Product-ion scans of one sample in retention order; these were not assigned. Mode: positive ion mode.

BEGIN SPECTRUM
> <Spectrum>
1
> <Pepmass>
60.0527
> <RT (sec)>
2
50.9132 [73]
58.0371 [79]
60.0528 [9999]
END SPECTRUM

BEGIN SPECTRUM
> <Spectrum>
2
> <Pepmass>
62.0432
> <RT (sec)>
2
59.5214 [662]
60.0291 [199]
62.0432 [9999]
END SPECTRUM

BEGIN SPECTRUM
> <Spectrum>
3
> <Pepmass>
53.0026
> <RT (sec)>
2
50.0155 [78]
51.0233 [273]
53.0026 [9999]
END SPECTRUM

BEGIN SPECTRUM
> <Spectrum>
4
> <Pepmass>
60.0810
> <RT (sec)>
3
59.0450 [83]
59.9302 [114]
59.9612 [85]
59.9743 [89]
60.0447 [9999]
60.0528 [9047]
60.0811 [6454]
END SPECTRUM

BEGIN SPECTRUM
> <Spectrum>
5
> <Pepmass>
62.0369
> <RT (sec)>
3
53.9715 [265]
59.5214 [460]
62.0369 [9999]
END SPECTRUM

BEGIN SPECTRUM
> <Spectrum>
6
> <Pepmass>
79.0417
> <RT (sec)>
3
52.0311 [317]
53.0025 [2210]
53.0389 [986]
55.0182 [1047]
56.9651 [9999]
58.5047 [402]
61.0399 [448]
67.5100 [2193]
76.5152 [3125]
79.0417 [4704]
END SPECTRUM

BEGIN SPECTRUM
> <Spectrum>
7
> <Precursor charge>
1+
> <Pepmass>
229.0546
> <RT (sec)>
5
50.0656 [369]
55.0657 [358]
73.9148 [626]
116.9661 [1936]
128.8662 [441]
144.9612 [9999]
185.1453 [422]
187.0086 [2431]
208.1754 [449]
229.0531 [729]
END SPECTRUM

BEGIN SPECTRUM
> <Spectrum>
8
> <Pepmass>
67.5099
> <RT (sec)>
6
54.9326 [616]
56.9651 [9999]
57.2187 [512]
63.9883 [601]
65.0387 [1390]
END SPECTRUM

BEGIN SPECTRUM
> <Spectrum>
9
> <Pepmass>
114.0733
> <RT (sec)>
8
72.0809 [382]
72.9371 [9999]
73.0468 [418]
90.9477 [6298]
91.0573 [1744]
108.9583 [1708]
END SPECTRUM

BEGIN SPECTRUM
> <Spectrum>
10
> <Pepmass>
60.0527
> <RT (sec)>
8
59.9305 [133]
60.0447 [9794]
60.0527 [9999]
60.0810 [6699]
END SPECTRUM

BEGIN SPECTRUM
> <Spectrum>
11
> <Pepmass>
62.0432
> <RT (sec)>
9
53.6116 [165]
59.5213 [242]
62.0432 [9999]
END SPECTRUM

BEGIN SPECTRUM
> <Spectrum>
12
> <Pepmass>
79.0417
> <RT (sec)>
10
52.0312 [435]
53.0026 [1618]
53.0389 [1108]
55.0181 [903]
56.9651 [9999]
61.0398 [302]
67.5101 [2080]
76.5152 [2815]
79.0416 [4189]
END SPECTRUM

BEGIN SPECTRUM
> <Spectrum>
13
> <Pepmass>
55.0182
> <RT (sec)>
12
51.0233 [526]
53.0026 [3423]
53.0138 [508]
53.0389 [9999]
55.0182 [1092]
END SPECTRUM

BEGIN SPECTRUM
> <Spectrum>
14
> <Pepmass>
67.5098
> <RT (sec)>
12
51.2324 [568]
52.1191 [505]
53.8226 [559]
53.9595 [551]
54.7573 [554]
56.9651 [9999]
58.9102 [522]
65.0388 [1164]
65.2671 [554]
END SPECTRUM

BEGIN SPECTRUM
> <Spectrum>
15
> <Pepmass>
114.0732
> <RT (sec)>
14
72.0808 [446]
72.9371 [9999]
73.0468 [424]
86.0712 [333]
90.9477 [6318]
91.0573 [1853]
108.9583 [1675]
END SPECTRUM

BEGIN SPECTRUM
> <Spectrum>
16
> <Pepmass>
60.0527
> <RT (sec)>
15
54.0057 [103]
60.0528 [9999]
END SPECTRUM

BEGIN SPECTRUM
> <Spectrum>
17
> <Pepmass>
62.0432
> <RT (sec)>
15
52.4805 [239]
56.8179 [201]
59.5212 [292]
62.0433 [9999]
END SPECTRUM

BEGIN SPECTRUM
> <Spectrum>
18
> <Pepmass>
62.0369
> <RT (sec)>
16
51.1274 [303]
62.0369 [9999]
END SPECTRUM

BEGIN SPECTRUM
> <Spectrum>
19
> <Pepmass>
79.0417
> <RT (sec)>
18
52.0311 [311]
53.0026 [1932]
53.0390 [987]
55.0182 [527]
56.9651 [9999]
58.5048 [440]
61.0286 [340]
67.5100 [1808]
76.5152 [2612]
79.0417 [3791]
END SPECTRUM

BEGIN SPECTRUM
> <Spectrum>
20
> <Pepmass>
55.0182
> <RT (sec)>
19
51.0234 [407]
53.0026 [4143]
53.0390 [9999]
55.0183 [1094]
END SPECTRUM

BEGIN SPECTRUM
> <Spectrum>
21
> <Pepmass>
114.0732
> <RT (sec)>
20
72.0808 [428]
72.9371 [9999]
73.0468 [471]
86.0712 [315]
90.9476 [6088]
91.0573 [1925]
108.9583 [1537]
END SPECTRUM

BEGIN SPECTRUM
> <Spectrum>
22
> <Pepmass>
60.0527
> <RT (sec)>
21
54.0059 [106]
60.0528 [9999]
END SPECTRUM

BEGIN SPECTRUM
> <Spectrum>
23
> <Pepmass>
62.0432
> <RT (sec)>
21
57.7848 [197]
59.5212 [554]
62.0432 [9999]
END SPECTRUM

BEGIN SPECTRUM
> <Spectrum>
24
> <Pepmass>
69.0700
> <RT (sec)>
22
53.0026 [9999]
69.0702 [1420]
END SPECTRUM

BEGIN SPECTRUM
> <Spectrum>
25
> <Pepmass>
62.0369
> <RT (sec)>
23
59.5214 [579]
59.6050 [301]
60.1084 [283]
62.0369 [9999]
END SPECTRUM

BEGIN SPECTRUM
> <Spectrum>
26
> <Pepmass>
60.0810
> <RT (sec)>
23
54.0060 [146]
57.8910 [111]
60.0810 [9999]
END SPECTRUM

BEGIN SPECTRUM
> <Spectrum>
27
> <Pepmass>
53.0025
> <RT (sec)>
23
50.0155 [68]
51.0233 [274]
53.0026 [9999]
END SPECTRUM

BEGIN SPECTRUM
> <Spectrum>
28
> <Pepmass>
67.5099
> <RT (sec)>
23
56.9651 [9999]
60.1445 [572]
62.3704 [518]
64.8868 [575]
65.0387 [853]
67.5099 [1457]
END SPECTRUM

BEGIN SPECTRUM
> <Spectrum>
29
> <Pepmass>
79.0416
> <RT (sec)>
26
52.0311 [357]
53.0025 [2020]
53.0390 [730]
55.0182 [590]
56.9651 [9999]
61.0398 [374]
67.5100 [1991]
76.5152 [2287]
79.0417 [3855]
END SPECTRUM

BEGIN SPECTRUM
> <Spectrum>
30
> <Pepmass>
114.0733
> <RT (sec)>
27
72.0808 [396]
72.9371 [9999]
73.0468 [442]
86.0713 [309]
90.9477 [6288]
91.0573 [2047]
108.9583 [1682]
END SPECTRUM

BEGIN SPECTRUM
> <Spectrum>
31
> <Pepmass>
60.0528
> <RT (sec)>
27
56.9784 [79]
60.0528 [9999]
END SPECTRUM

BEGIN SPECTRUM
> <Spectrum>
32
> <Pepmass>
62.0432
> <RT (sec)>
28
62.0322 [1537]
62.0369 [6259]
62.0432 [9999]
END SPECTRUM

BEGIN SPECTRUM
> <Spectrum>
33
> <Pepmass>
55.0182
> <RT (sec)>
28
51.0233 [443]
53.0026 [4487]
53.0390 [9999]
55.0182 [1488]
END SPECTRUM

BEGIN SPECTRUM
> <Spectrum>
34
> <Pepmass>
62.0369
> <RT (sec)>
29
53.0160 [244]
59.5214 [591]
62.0369 [9999]
END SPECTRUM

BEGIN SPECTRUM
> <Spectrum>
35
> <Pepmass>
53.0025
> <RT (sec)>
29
50.0155 [77]
51.0233 [219]
53.0025 [9999]
END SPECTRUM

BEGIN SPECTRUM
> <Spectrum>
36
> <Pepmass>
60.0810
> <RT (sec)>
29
59.9611 [121]
60.0447 [9355]
60.0528 [9999]
60.0810 [6835]
END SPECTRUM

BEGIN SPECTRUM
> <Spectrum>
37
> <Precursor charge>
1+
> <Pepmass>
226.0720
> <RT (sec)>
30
116.9661 [926]
118.9626 [821]
139.9820 [611]
141.9780 [9999]
158.9942 [1296]
159.9891 [809]
161.0093 [635]
170.0294 [514]
184.0250 [1522]
201.0418 [1428]
END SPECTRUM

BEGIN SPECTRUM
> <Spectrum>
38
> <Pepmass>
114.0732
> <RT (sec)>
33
72.0808 [404]
72.9371 [9999]
73.0468 [513]
90.9477 [6098]
91.0574 [2075]
108.9583 [1566]
END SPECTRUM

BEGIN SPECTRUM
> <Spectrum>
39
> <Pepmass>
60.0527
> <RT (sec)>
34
54.0060 [115]
60.0528 [9999]
END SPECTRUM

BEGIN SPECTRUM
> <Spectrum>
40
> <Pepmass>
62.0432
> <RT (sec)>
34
59.5213 [311]
62.0432 [9999]
END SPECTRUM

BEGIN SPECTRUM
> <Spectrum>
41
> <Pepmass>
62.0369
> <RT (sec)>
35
58.0562 [326]
59.5213 [351]
62.0369 [9999]
END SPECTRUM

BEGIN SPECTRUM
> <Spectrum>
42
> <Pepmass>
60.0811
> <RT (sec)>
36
54.0059 [150]
60.0810 [9999]
END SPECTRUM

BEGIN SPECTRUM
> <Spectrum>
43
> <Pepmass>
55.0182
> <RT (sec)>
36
51.0233 [465]
53.0025 [3998]
53.0389 [9999]
55.0181 [1236]
END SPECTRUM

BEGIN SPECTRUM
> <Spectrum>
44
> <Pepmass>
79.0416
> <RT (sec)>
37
52.0311 [465]
53.0026 [1896]
53.0390 [881]
55.0182 [684]
56.9651 [9999]
58.5048 [323]
61.0398 [401]
67.5100 [2185]
76.5151 [1849]
79.0416 [4008]
END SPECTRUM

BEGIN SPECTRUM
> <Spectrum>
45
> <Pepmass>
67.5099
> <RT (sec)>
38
56.6807 [612]
56.9651 [9999]
57.3104 [518]
59.7488 [597]
60.4870 [594]
61.5208 [583]
65.0387 [1637]
67.5099 [665]
END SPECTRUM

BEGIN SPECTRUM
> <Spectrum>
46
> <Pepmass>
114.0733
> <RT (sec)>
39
72.0808 [441]
72.9371 [9999]
73.0468 [479]
86.0712 [301]
90.9477 [6088]
91.0573 [2051]
108.9583 [1604]
END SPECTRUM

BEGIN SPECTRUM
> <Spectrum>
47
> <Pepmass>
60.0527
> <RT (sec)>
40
54.0058 [89]
57.0035 [78]
60.0528 [9999]
END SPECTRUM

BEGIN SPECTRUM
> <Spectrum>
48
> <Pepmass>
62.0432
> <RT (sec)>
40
54.1708 [192]
59.5213 [444]
62.0432 [9999]
END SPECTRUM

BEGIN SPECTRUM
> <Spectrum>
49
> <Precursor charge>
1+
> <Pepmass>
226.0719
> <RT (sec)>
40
116.9664 [554]
118.9621 [1034]
139.9822 [543]
140.8807 [364]
141.9779 [9999]
144.9791 [369]
158.9935 [747]
159.9891 [364]
184.0247 [1653]
201.0416 [1327]
END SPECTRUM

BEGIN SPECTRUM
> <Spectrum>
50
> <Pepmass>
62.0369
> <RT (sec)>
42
53.7327 [291]
59.5213 [622]
62.0369 [9999]
END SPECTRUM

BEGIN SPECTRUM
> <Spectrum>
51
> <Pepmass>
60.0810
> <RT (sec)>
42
54.0058 [114]
60.0810 [9999]
END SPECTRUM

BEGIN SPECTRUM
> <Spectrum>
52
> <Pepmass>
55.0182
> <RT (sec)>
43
51.0233 [471]
53.0026 [4117]
53.0390 [9999]
55.0183 [1211]
END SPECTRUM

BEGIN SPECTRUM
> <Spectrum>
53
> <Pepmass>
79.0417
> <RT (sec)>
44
53.0026 [1844]
53.0390 [931]
55.0181 [608]
56.9651 [9999]
61.0398 [424]
67.5100 [2539]
76.5152 [2496]
79.0417 [4267]
END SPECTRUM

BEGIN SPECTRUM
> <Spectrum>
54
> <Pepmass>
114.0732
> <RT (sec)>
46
72.0809 [439]
72.9372 [9999]
73.0469 [462]
86.0712 [329]
90.9477 [6337]
91.0574 [2049]
108.9583 [1709]
END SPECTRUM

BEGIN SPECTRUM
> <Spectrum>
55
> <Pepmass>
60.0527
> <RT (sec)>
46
59.9609 [89]
60.0447 [9110]
60.0528 [9999]
60.0810 [6586]
END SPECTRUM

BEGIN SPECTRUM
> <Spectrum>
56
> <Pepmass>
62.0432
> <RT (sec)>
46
55.1723 [237]
59.5214 [496]
62.0433 [9999]
END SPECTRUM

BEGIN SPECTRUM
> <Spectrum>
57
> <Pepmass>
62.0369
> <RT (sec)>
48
50.9072 [261]
52.0785 [244]
52.1311 [276]
53.1844 [275]
59.5213 [354]
62.0369 [9999]
END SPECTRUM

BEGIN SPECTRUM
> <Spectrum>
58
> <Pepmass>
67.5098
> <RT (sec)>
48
53.4763 [498]
53.9294 [583]
56.0870 [557]
56.9651 [9999]
62.1965 [576]
65.0387 [1644]
67.5102 [723]
END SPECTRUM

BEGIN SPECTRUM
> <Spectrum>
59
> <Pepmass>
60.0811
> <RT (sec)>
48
54.0058 [217]
55.9285 [104]
60.0810 [9999]
END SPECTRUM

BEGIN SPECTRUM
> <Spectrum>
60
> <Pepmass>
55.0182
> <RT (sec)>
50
51.0233 [318]
53.0026 [4466]
53.0390 [9999]
55.0182 [1500]
END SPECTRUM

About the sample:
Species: Homo sapiens
Method: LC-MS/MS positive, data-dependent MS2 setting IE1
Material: meconium
Project: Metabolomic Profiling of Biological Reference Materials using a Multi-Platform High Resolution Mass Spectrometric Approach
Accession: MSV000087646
